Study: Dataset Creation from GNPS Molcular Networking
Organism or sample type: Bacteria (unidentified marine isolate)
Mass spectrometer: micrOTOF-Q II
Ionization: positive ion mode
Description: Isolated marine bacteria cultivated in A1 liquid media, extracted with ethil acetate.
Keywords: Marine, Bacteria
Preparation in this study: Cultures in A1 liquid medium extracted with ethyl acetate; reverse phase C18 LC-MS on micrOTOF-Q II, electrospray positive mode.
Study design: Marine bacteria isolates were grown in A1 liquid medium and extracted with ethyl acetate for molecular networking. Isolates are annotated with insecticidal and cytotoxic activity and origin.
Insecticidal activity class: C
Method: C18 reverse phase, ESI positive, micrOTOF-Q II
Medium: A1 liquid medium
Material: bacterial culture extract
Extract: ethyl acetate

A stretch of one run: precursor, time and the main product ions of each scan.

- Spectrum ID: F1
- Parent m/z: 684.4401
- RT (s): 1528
# mass|intensity
287.150|2
303.140|1
331.171|2
391.189|1
419.223|2
435.223|3
597.322|20
598.321|5
611.334|2
664.462|5
665.468|2
681.486|11
682.487|5
684.435|100

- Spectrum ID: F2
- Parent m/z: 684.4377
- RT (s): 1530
# mass|intensity
287.146|1
331.172|2
419.220|2
435.220|1
557.291|2
597.323|13
598.326|4
599.323|1
664.462|5
665.452|2
681.486|11
682.491|6
682.800|1
684.436|100

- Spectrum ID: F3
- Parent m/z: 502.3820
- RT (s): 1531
# mass|intensity
121.064|6
133.085|9
271.154|6
291.232|26
292.236|5
315.177|6
335.251|7
359.206|100
360.209|21
485.346|55
486.350|11
502.376|5

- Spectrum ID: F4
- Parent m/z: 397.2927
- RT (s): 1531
# mass|intensity
91.046|41
121.063|57
136.080|22
225.092|47
271.145|30
292.230|48
301.801|24
313.276|24
314.293|53
315.251|41
320.246|31
335.095|40
343.184|47
345.267|38
361.283|43
366.365|47
369.330|22
378.283|100
379.258|38
380.282|37
383.288|39
395.285|38

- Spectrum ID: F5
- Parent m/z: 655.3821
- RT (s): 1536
# mass|intensity
653.392|3
655.381|100

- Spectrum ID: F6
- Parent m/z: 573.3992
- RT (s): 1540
# mass|intensity
91.051|7
107.046|7
133.082|5
177.111|5
273.220|7
289.151|5
289.257|7
291.230|62
292.234|10
312.139|4
315.164|8
317.253|5
335.257|14
405.468|4
447.261|12
529.365|10
571.340|100

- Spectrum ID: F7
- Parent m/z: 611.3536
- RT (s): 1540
# mass|intensity
331.204|1
355.269|1
525.233|1
608.053|1
609.363|4
611.355|100

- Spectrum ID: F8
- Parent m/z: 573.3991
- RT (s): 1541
# mass|intensity
105.067|5
107.047|5
107.097|5
273.219|6
291.229|76
292.231|12
293.240|4
315.180|5
335.249|6
353.248|9
359.218|7
423.314|4
447.258|29
571.337|100

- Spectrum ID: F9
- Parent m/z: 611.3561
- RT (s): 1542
# mass|intensity
331.210|1
609.359|3
611.353|100

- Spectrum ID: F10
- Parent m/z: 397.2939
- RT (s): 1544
# mass|intensity
93.066|47
94.059|40
98.091|53
121.059|88
130.059|52
133.115|38
166.084|55
271.159|100
286.961|42
299.261|75
307.158|39
315.275|30
319.190|43
322.195|53
325.967|29
337.252|41
341.267|29
352.978|32
355.186|46
363.243|39
366.141|29
395.400|36

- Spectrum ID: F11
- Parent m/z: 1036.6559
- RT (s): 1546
# mass|intensity
326.243|10
328.180|16
352.212|32
354.229|70
355.226|16
356.238|13
441.272|30
442.276|10
465.294|21
467.305|45
468.309|10
554.352|10
572.356|10
580.391|12
679.457|27
680.457|12
685.451|53
686.460|11
907.568|9
1018.632|9
1020.656|9
1036.654|100

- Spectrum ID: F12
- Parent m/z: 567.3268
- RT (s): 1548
# mass|intensity
145.097|1
270.034|2
321.229|1
413.304|14
414.308|6
565.331|4
567.327|100

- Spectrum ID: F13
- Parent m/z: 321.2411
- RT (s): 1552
# mass|intensity
91.051|100
95.044|63
158.135|32
161.094|53
263.195|15
264.889|8
286.236|88
304.119|68
315.905|36
319.231|59

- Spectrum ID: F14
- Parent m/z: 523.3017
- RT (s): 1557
# mass|intensity
288.081|1
311.124|1
366.302|1
520.457|1
521.315|1
523.305|100

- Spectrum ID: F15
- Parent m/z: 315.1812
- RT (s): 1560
# mass|intensity
93.060|93
103.054|53
111.039|76
111.965|22
119.994|42
121.092|100
176.082|47
256.103|67
284.162|69
313.233|78

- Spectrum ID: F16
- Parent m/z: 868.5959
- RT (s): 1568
# mass|intensity
133.083|48
261.229|84
280.933|29
289.275|31
300.258|33
307.181|29
309.278|34
331.218|37
355.319|28
358.165|28
387.271|32
397.273|35
405.199|28
427.265|28
463.304|30
519.266|34
520.240|31
542.114|36
570.407|28
599.373|31
852.575|100
853.580|46

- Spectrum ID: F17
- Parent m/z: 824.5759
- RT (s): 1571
# mass|intensity
117.097|4
119.081|5
121.062|3
133.083|5
261.222|7
305.249|12
306.242|3
341.675|3
349.261|4
353.212|3
375.243|13
388.244|8
418.050|3
423.303|4
474.289|3
481.337|3
701.297|3
764.512|4
807.535|14
808.549|18
809.555|6
824.573|100

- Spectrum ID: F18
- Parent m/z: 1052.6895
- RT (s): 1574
# mass|intensity
326.242|7
328.182|18
340.242|7
342.211|7
350.237|6
368.243|20
369.302|7
375.247|6
395.264|10
441.272|22
442.280|6
455.284|8
459.283|7
463.315|6
481.330|13
568.384|6
685.440|14
1018.645|22
1019.650|17
1020.669|7
1034.673|7
1052.681|100

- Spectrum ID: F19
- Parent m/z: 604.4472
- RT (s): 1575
# mass|intensity
99.045|5
105.077|5
133.088|7
149.021|7
291.236|6
294.175|5
299.195|5
305.216|5
315.157|100
316.158|16
331.215|17
335.262|7
336.244|6
341.182|5
349.280|5
359.203|8
447.247|8
448.265|5
485.368|5
569.392|5
587.406|28
602.400|10

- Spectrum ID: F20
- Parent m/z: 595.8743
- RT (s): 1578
# mass|intensity
103.051|9
105.068|100
251.120|5
301.135|9
302.145|5
315.147|8
329.185|10
331.214|6
355.193|5
373.217|4
449.256|5
450.259|5
575.403|5
576.405|15
593.406|9

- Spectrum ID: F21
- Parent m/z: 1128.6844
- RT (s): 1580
# mass|intensity
103.049|4
105.069|58
106.067|4
117.099|4
131.078|3
133.082|4
251.133|5
312.181|3
327.177|13
329.189|34
330.189|7
373.202|6
374.217|6
414.169|3
433.243|5
477.270|5
502.315|5
518.262|4
550.318|3
1066.302|3
1126.686|3
1128.680|100

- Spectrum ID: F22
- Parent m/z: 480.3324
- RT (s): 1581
# mass|intensity
121.079|30
125.054|22
259.164|22
270.028|20
311.251|42
316.249|19
321.141|23
324.000|19
339.189|19
343.132|98
359.218|21
367.220|21
378.263|100
379.284|35
387.319|22
392.273|28
416.203|19
418.322|68
447.267|23
461.283|31
462.317|22
478.348|22

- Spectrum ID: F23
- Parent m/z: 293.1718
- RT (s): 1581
# mass|intensity
93.012|14
99.010|7
105.070|6
115.959|16
120.037|8
121.029|100
130.055|5
149.025|99
150.026|12
279.981|7

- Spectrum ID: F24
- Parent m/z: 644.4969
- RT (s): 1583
# mass|intensity
119.085|5
133.081|5
261.223|5
287.236|5
291.225|5
305.244|14
309.193|6
331.230|4
349.270|9
459.279|71
460.280|17
491.289|11
555.398|5
587.407|5
628.484|5
629.419|4
631.440|100
644.495|44

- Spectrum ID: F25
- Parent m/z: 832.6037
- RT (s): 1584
# mass|intensity
101.059|100
175.116|15
272.029|12
275.199|15
300.305|13
395.795|18
401.143|13
406.073|18
414.822|17
422.016|16
423.298|29
425.296|12
428.225|14
480.333|14
497.337|13
499.275|14
528.451|17
574.387|13
692.587|12
697.456|38
708.492|13
816.528|32

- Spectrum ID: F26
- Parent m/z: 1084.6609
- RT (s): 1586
# mass|intensity
105.067|35
117.085|2
131.081|3
133.092|5
251.126|2
327.167|4
329.184|15
330.190|6
353.215|2
373.218|4
463.301|2
477.276|2
489.321|2
498.327|2
502.288|2
529.311|2
627.446|2
1067.611|2
1068.642|2
1084.649|100

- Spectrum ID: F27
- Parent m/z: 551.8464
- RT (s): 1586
# mass|intensity
95.083|4
103.048|4
105.067|100
106.072|12
329.197|6
343.123|5
373.217|8
550.299|6

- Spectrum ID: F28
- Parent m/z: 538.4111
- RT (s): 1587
# mass|intensity
105.066|8
107.085|4
337.247|7
355.260|100
356.265|29
373.273|23
503.310|4
536.371|5
538.409|10

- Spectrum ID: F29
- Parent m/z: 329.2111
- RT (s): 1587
# mass|intensity
91.052|42
92.053|37
98.979|32
103.053|33
115.051|23
117.067|69
118.080|36
122.072|44
125.078|39
128.074|46
171.083|37
187.105|31
188.113|32
267.206|54
269.192|85
270.195|100
293.242|28
295.224|25
310.269|45
312.285|40
327.222|57
327.375|24

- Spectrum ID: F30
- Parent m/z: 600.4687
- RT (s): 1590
# mass|intensity
91.048|6
291.217|5
305.250|24
331.241|11
349.270|7
359.207|4
371.230|7
375.245|5
415.253|79
416.253|19
428.324|13
447.263|27
511.356|7
587.413|100
598.423|4
600.464|23

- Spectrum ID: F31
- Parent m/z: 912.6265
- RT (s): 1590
# mass|intensity
98.115|100
147.074|72
207.876|65
287.156|65
306.355|79
339.068|68
349.171|65
357.179|61
358.224|74
366.242|70
378.255|72
408.186|68
428.171|79
482.352|72
501.317|68
527.377|72
643.151|70
645.380|95
712.219|70
714.380|67
720.178|84
799.346|70

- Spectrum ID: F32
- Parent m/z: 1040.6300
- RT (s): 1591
# mass|intensity
103.051|4
105.067|63
106.070|4
133.082|8
252.137|3
329.190|21
330.190|8
371.191|3
373.213|3
477.268|3
1023.592|6
1024.614|3
1040.626|100

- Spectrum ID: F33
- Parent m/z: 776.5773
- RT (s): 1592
# mass|intensity
121.099|5
177.111|5
309.187|4
340.250|4
347.141|6
375.245|12
397.239|6
414.304|4
484.863|5
487.397|4
499.348|4
507.320|4
570.179|5
591.336|4
604.570|4
710.454|5
716.518|4
727.751|6
759.530|12
760.550|7
763.507|28
776.572|100

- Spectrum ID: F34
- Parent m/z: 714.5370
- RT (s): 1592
# mass|intensity
103.046|24
105.065|24
109.031|24
115.073|74
299.260|69
331.257|69
375.242|35
380.310|32
385.224|43
386.242|37
389.286|26
407.305|31
503.293|25
523.462|100
524.466|69
527.327|28
697.501|88
698.524|51
711.443|24
712.455|48
712.571|49
712.717|25

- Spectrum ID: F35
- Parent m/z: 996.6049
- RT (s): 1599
# mass|intensity
105.068|57
106.073|7
133.089|7
147.073|3
229.942|2
327.174|4
329.191|11
330.187|10
371.192|5
373.217|3
375.238|4
478.254|3
481.316|3
665.370|3
979.565|7
980.576|8
981.570|6
982.590|5
996.599|100

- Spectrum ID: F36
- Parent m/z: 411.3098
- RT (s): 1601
# mass|intensity
91.051|19
93.065|7
95.085|6
98.979|5
105.082|10
107.099|5
111.035|10
121.062|23
122.067|6
126.055|6
135.073|6
271.151|100
282.082|5
291.224|15
299.308|5
356.094|7
375.126|5
382.052|5
397.305|7
403.220|6
409.126|5
409.289|9

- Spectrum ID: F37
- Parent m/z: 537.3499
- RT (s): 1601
# mass|intensity
105.066|2
107.080|2
117.071|2
281.151|2
301.128|2
324.942|2
325.265|2
397.165|2
397.313|2
399.186|2
402.266|4
403.272|3
409.281|2
410.180|2
412.325|2
414.380|2
415.289|3
427.215|2
458.359|2
523.383|2
535.339|17
537.350|100

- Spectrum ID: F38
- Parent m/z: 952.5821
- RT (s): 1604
# mass|intensity
102.050|8
105.068|100
106.066|8
133.081|26
225.139|9
270.015|8
303.209|7
329.188|28
330.185|48
354.203|12
397.243|13
478.297|8
572.359|9
709.496|10
799.470|9
805.515|7
809.472|10
832.511|14
935.551|7
936.563|51
937.564|21
952.578|10

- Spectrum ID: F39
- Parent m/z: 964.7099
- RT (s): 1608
# mass|intensity
117.058|26
175.122|32
253.056|30
270.048|29
298.940|28
301.259|26
313.973|28
314.110|28
329.160|29
349.267|39
396.247|27
397.233|32
511.113|27
543.151|30
586.177|27
641.372|26
688.023|27
688.347|34
830.549|36
948.674|50
949.675|60
964.701|100

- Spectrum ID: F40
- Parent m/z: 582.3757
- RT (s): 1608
# mass|intensity
105.068|20
115.070|12
309.216|42
311.274|14
325.184|13
339.259|29
349.194|13
350.238|13
351.262|14
381.282|12
384.252|15
405.256|19
412.296|14
414.291|13
427.307|12
428.304|100
429.314|31
433.289|13
511.339|12
528.414|17
580.367|27
580.581|12

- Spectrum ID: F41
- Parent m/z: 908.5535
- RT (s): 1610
# mass|intensity
89.052|11
103.055|11
105.065|100
115.070|10
132.069|12
136.096|12
291.245|14
301.127|11
328.182|11
329.170|13
353.205|10
358.131|15
462.320|11
499.480|10
552.490|22
662.355|12
718.214|12
789.459|27
798.326|13
892.555|10
893.536|45
894.558|12

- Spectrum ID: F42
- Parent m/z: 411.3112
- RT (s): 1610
# mass|intensity
91.049|22
97.092|18
98.976|16
103.048|16
107.042|28
116.052|18
117.063|17
121.065|24
125.104|17
144.082|15
271.152|64
291.229|51
299.245|43
320.182|21
348.070|16
356.162|17
366.099|16
378.111|17
392.295|26
395.322|31
397.295|100
409.263|26

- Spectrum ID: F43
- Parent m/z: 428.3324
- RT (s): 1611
# mass|intensity
93.066|5
103.053|6
121.060|13
271.153|100
272.157|13
285.166|26
291.231|12
305.246|12
335.259|8
336.251|4
411.311|21
412.305|6

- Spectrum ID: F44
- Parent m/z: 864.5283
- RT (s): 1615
# mass|intensity
105.067|100
106.075|16
133.087|15
253.147|7
270.158|7
283.256|6
297.346|7
299.248|14
329.185|12
330.185|16
332.835|7
373.221|7
396.764|8
423.312|7
454.333|8
478.299|10
641.367|8
744.423|32
745.449|10
848.503|40
849.492|30
850.481|8

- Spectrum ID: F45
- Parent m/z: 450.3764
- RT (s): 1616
# mass|intensity
103.049|16
124.113|15
127.112|14
143.074|12
145.124|100
157.055|13
261.234|10
281.172|12
283.152|12
299.245|10
338.242|13
369.295|10
387.308|12
393.228|10
411.291|12
413.265|12
414.287|21
415.304|11
435.325|19
446.511|12
447.273|12
448.278|37

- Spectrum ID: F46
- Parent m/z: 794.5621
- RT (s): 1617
# mass|intensity
107.081|5
111.129|7
277.223|8
278.216|5
289.254|6
345.139|5
346.244|5
379.299|5
389.264|5
390.285|5
394.282|5
422.231|5
425.208|17
426.226|21
431.261|5
444.847|5
516.369|6
605.546|9
606.549|5
777.525|13
778.530|11
794.559|100

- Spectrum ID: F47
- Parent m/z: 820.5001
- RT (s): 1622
# mass|intensity
105.069|100
106.068|9
121.060|7
329.175|19
330.183|13
353.199|6
373.221|7
380.272|8
403.228|18
419.282|6
423.307|23
425.215|14
478.273|7
595.345|12
596.340|6
699.407|15
700.409|37
701.413|11
803.465|18
804.464|43
805.483|20
820.494|69

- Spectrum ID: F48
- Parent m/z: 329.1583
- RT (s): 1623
# mass|intensity
91.049|86
95.087|30
98.986|52
109.085|35
131.090|48
193.838|35
219.267|27
256.280|21
286.242|68
288.148|68
289.176|65
293.240|52
327.208|100

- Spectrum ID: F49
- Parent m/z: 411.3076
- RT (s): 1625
# mass|intensity
93.067|57
105.067|100
107.045|49
108.081|44
109.118|52
121.065|51
122.064|68
259.169|65
262.218|49
271.173|83
285.164|59
288.153|52
291.219|76
299.260|56
301.135|94
305.242|48
314.264|63
362.096|59
393.201|72
393.345|63
397.290|67
407.270|49

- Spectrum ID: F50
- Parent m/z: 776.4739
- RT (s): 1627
# mass|intensity
103.052|8
105.068|100
106.073|7
121.067|7
133.085|10
329.191|9
373.213|6
419.234|4
425.202|4
463.253|4
477.271|8
478.276|6
551.318|22
552.317|10
655.386|61
656.384|23
657.389|8
759.444|44
760.449|36
761.478|5
776.473|88

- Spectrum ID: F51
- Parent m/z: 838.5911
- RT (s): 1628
# mass|intensity
120.056|7
135.087|6
167.112|6
261.230|7
282.843|6
291.230|18
356.203|6
359.148|7
389.264|6
423.311|9
424.309|6
437.287|15
457.191|7
485.269|6
513.360|9
517.175|7
527.416|6
745.507|11
746.522|13
822.559|16
823.581|13
838.596|100

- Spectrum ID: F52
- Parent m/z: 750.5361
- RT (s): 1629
# mass|intensity
121.064|24
291.226|41
309.193|12
323.191|13
343.227|15
345.239|12
385.312|15
389.251|11
402.255|16
423.317|18
425.213|97
426.211|31
599.420|39
600.410|18
609.389|13
657.454|32
658.457|21
733.505|100
733.685|13
734.504|50
747.561|16
748.501|59

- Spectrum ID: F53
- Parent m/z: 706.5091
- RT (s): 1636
# mass|intensity
119.078|11
121.058|15
133.084|11
261.214|10
273.216|12
279.153|14
291.226|36
299.179|9
309.208|9
317.276|16
335.257|21
345.223|10
555.387|30
556.404|10
613.430|89
614.433|29
615.416|11
632.442|9
671.478|17
689.479|100
690.482|55
704.468|20

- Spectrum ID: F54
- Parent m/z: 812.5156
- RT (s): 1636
# mass|intensity
107.051|27
115.055|4
119.046|7
133.059|4
270.020|6
291.229|8
335.243|5
336.266|5
340.900|4
389.270|6
423.313|5
433.276|4
493.206|4
542.158|5
569.151|4
577.066|4
750.519|4
796.536|6
797.514|4
798.055|4
808.405|5
812.521|100

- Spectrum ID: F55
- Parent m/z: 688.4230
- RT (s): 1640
# mass|intensity
105.067|89
106.075|6
269.155|4
329.179|6
359.207|12
373.215|5
389.250|5
463.265|95
464.266|29
465.278|9
477.277|6
567.329|100
568.330|46
569.348|8
671.390|23
672.391|15
673.415|4
675.470|17
688.417|44

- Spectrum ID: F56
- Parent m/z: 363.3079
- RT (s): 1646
# mass|intensity
98.066|20
107.101|16
143.113|21
144.039|20
148.066|18
232.820|8
259.204|16
262.221|19
286.218|23
304.130|8
309.172|20
318.117|9
324.904|6
343.236|15
344.302|18
345.271|23
359.370|5
359.771|8
360.274|14
360.854|13
361.272|100

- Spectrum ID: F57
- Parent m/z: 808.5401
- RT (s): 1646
# mass|intensity
103.051|7
107.081|11
133.080|9
208.137|8
265.191|7
284.884|7
286.059|11
291.232|9
292.250|9
293.249|9
389.248|7
399.230|21
402.272|9
409.288|8
467.340|12
473.711|8
507.216|8
563.341|8
636.765|9
792.509|12
793.638|8
808.547|100

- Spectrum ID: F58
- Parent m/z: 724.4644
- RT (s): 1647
# mass|intensity
107.049|10
133.067|1
179.071|1
273.210|1
299.249|1
312.144|1
316.101|1
335.262|2
356.278|1
368.200|1
389.264|1
390.265|1
515.228|3
518.145|1
537.480|5
587.385|2
588.382|1
589.340|1
707.437|3
721.482|2
722.489|5
724.459|100

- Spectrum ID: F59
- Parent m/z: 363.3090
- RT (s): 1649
# mass|intensity
94.069|12
105.034|11
131.079|8
145.105|10
251.080|7
255.900|7
261.082|7
300.204|11
302.286|11
319.264|11
323.201|10
324.906|7
337.151|12
343.235|15
344.225|10
345.235|8
359.819|6
360.333|5
360.655|6
361.269|100

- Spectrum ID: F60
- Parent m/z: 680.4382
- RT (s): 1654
# mass|intensity
107.046|22
121.066|3
133.077|1
143.043|1
179.076|2
270.026|2
291.226|8
297.237|1
311.145|1
317.270|2
329.169|3
335.261|2
355.237|1
409.292|1
537.263|3
537.496|1
661.456|2
663.425|2
666.432|1
677.483|3
678.490|3
680.434|100

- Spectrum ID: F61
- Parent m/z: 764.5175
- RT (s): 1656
# mass|intensity
103.052|2
109.093|2
119.054|2
121.069|3
313.299|2
330.166|2
335.260|2
351.250|2
399.246|2
400.243|2
448.209|3
457.249|2
496.172|2
577.516|3
631.414|4
632.428|2
746.450|4
748.464|3
760.859|2
761.538|2
762.509|4
764.507|100

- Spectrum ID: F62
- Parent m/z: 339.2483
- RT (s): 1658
# mass|intensity
102.043|7
103.058|8
110.061|4
121.061|9
129.069|6
150.025|7
168.931|3
264.157|4
275.263|6
304.065|7
305.851|2
318.180|6
319.194|1
321.277|16
337.253|17
337.712|2
339.249|100

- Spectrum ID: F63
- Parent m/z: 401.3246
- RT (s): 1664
# mass|intensity
93.066|6
95.083|12
105.069|6
107.084|5
111.005|4
113.090|10
121.099|7
259.200|5
273.205|5
277.216|60
278.220|11
281.217|9
295.223|100
296.227|23
347.287|7
348.306|5
365.303|43
366.310|5
399.291|12
